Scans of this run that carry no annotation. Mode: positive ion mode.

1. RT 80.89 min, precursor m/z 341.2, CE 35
#MZ,Abund
307.3,8
325.3,100

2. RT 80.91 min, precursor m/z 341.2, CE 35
#MZ,Abund
247.3,4
323.3,100

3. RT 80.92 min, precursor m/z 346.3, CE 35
#MZ,Abund
175.3,15
181.1,27
193.3,16
211.0,19
235.1,20
251.4,24
275.3,30
279.2,14
293.2,24
305.1,25
310.4,46
311.0,36
327.7,29
328.7,100

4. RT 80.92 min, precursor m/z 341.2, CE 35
#MZ,Abund
307.3,4
325.3,100

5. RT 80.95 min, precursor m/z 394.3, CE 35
#MZ,Abund
116.1,12
159.0,7
199.0,6
255.3,20
268.9,11
285.4,5
286.1,7
319.6,18
326.8,19
349.4,7
350.3,13
376.4,44
377.1,100
377.7,22

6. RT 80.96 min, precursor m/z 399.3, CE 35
#MZ,Abund
199.2,46
221.3,42
225.2,9
255.3,18
257.3,19
267.8,9
271.3,20
288.1,48
297.1,10
311.1,67
371.1,37
381.3,100

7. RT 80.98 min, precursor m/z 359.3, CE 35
#MZ,Abund
251.2,10
265.4,9
323.5,4
340.8,13
341.4,100

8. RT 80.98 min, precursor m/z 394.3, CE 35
#MZ,Abund
215.2,7
243.0,14
253.9,6
280.7,13
312.8,5
320.9,7
322.4,7
341.1,16
371.4,12
377.3,100

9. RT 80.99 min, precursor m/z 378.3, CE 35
#MZ,Abund
137.1,9
139.0,30
141.0,13
155.1,13
169.2,13
259.2,15
289.0,10
304.1,7
308.1,8
310.7,26
343.3,26
359.9,43
360.8,100
361.5,7

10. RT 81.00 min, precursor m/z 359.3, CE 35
#MZ,Abund
251.1,15
265.4,10
303.3,8
323.3,12
341.3,100

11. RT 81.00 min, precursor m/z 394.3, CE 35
#MZ,Abund
135.0,15
188.7,7
252.2,32
285.2,11
305.2,19
307.1,15
332.2,19
341.4,28
358.6,7
363.2,14
376.2,30
377.4,100

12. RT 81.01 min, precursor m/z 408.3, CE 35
#MZ,Abund
173.1,14
265.4,34
267.3,17
287.0,26
294.3,24
321.4,26
341.1,100
359.2,11
362.5,11
366.5,10
372.5,27
374.4,20
377.3,28
390.2,67

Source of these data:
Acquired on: LTQ-FT (Thermo Fisher Scientific)
This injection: blank injection
Study: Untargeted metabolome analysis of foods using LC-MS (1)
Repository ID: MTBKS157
